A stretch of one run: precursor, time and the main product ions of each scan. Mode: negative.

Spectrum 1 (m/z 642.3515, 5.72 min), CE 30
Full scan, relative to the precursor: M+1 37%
598.3843 : 38.4
624.3522 : 100.0
625.2853 : 7.9

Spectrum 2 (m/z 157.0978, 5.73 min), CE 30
59.0154 : 100.0
93.0465 : 22.6
95.0623 : 8.6

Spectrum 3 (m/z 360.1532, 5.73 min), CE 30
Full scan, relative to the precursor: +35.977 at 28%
141.0638 : 43.8
145.0573 : 100.0

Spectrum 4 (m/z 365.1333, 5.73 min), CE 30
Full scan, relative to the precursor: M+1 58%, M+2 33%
158.0621 : 27.6
187.0959 : 100.0
201.0966 : 10.4
245.0925 : 97.3

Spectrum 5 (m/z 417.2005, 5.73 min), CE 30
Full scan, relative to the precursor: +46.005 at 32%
59.0139 : 27.9
338.1357 : 100.0

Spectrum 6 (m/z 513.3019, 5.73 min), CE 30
513.3109 : 100.0
513.3334 : 33.3

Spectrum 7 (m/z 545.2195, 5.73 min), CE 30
545.2159 : 37.5
545.2956 : 100.0

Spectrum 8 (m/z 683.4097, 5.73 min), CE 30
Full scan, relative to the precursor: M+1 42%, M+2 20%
683.4128 : 100.0
683.4509 : 2.5

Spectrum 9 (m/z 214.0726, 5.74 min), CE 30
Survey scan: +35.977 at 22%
74.0236 : 100.0
74.0322 : 44.5

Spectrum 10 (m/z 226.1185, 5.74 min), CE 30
59.0131 : 14.4
107.0034 : 38.9
128.0374 : 70.8
130.0499 : 100.0

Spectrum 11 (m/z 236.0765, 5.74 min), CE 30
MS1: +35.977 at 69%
61.9903 : 34.3
74.0261 : 100.0

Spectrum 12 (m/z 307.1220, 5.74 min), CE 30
59.0134 : 15.7
74.0255 : 44.0
118.0492 : 100.0

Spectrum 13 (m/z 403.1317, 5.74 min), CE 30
238.0805 : 22.0
403.1259 : 100.0

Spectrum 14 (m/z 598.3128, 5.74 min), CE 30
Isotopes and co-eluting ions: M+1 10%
554.2881 : 100.0

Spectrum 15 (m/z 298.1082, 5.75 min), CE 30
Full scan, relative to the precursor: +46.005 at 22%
74.0201 : 68.7
93.0467 : 77.0
118.0486 : 61.9
157.0596 : 100.0
157.0661 : 28.6

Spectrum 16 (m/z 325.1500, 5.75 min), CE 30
59.0140 : 100.0
149.0712 : 70.7

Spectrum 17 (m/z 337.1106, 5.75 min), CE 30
95.0656 : 7.8
113.0257 : 25.5
157.0599 : 40.2
277.0609 : 100.0

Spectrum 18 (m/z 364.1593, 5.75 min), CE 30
113.1071 : 9.7
157.0616 : 100.0

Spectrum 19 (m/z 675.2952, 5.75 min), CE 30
675.2980 : 100.0

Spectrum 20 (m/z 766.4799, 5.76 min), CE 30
766.4902 : 100.0

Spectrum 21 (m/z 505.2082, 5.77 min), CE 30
145.0635 : 4.3
199.0452 : 5.1
253.1402 : 5.7
312.1622 : 4.8
356.1471 : 10.2
356.1828 : 6.8
359.1459 : 1.7
414.1826 : 24.7
414.2076 : 1.8
431.1638 : 11.2
441.1983 : 9.4
441.2176 : 32.1
441.2345 : 5.7
475.2236 : 5.9
490.1860 : 21.9
505.2116 : 100.0

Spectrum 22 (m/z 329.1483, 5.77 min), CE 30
139.0915 : 31.6
180.1157 : 24.0
248.9744 : 14.1
255.1423 : 100.0

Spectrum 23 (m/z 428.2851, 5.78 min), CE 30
87.0570 : 4.9
116.0683 : 18.0
144.1109 : 7.5
145.0962 : 13.8
149.0718 : 13.4
157.0646 : 6.5
187.1058 : 7.1
243.0952 : 16.3
244.1685 : 1.6
384.3081 : 10.2
428.2878 : 100.0

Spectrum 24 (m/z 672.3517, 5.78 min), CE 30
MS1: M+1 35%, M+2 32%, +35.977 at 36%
672.3197 : 13.5
672.3626 : 100.0
672.4034 : 6.7

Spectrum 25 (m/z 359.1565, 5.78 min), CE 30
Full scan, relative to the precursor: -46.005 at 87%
59.0166 : 39.1
216.9955 : 100.0

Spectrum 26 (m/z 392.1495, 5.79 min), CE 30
166.0850 : 27.3
357.0982 : 100.0

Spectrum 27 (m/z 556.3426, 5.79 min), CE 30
556.2976 : 6.9
556.3505 : 100.0

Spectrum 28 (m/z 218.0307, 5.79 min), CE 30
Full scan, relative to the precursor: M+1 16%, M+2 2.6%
41.9993 : 100.0
59.0155 : 64.3
71.0118 : 4.1

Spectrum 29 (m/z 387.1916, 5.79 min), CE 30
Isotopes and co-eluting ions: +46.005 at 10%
59.0156 : 48.8
61.9889 : 100.0
101.0210 : 31.9

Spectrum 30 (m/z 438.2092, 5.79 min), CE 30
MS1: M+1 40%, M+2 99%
153.0796 : 16.9
241.0877 : 42.4
258.1819 : 21.9
438.2083 : 100.0

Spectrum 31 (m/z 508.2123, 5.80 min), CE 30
113.1064 : 36.4
157.0988 : 100.0
184.1049 : 77.3

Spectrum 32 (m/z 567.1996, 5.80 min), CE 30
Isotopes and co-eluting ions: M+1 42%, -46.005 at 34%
149.0712 : 14.9
243.1047 : 100.0

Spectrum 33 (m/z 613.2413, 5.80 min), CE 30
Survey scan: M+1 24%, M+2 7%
583.3549 : 6.2
586.2294 : 100.0
586.2614 : 31.2
613.2366 : 51.1

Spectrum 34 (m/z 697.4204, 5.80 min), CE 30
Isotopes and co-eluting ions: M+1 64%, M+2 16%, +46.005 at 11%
697.2700 : 9.8
697.3275 : 16.4
697.4254 : 100.0

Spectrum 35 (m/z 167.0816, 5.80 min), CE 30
120.9428 : 81.1
148.9735 : 100.0

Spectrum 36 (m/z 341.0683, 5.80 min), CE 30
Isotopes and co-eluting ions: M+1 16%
149.0703 : 11.4
317.0665 : 100.0

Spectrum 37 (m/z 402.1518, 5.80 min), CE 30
61.9881 : 6.3
149.0652 : 49.0
158.0458 : 30.2
317.0532 : 100.0

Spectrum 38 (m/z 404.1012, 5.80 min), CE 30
61.9891 : 100.0
149.0672 : 42.3
149.0773 : 18.8
167.0858 : 49.8
360.1639 : 29.2

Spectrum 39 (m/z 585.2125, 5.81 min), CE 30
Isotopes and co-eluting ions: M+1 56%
243.0973 : 100.0
319.0528 : 7.2

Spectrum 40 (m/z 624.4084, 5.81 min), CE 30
624.4019 : 100.0

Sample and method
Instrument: ABI Sciex 6600 TripleTOF
Method: HILIC, negative mode
Run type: pooled QC
Sample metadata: sample source: holobiont; material: Holobiont; chromatography: HILIC; ACQUITY UPLC BEH Amide (100 x 2.1mm,1.7um)
Project: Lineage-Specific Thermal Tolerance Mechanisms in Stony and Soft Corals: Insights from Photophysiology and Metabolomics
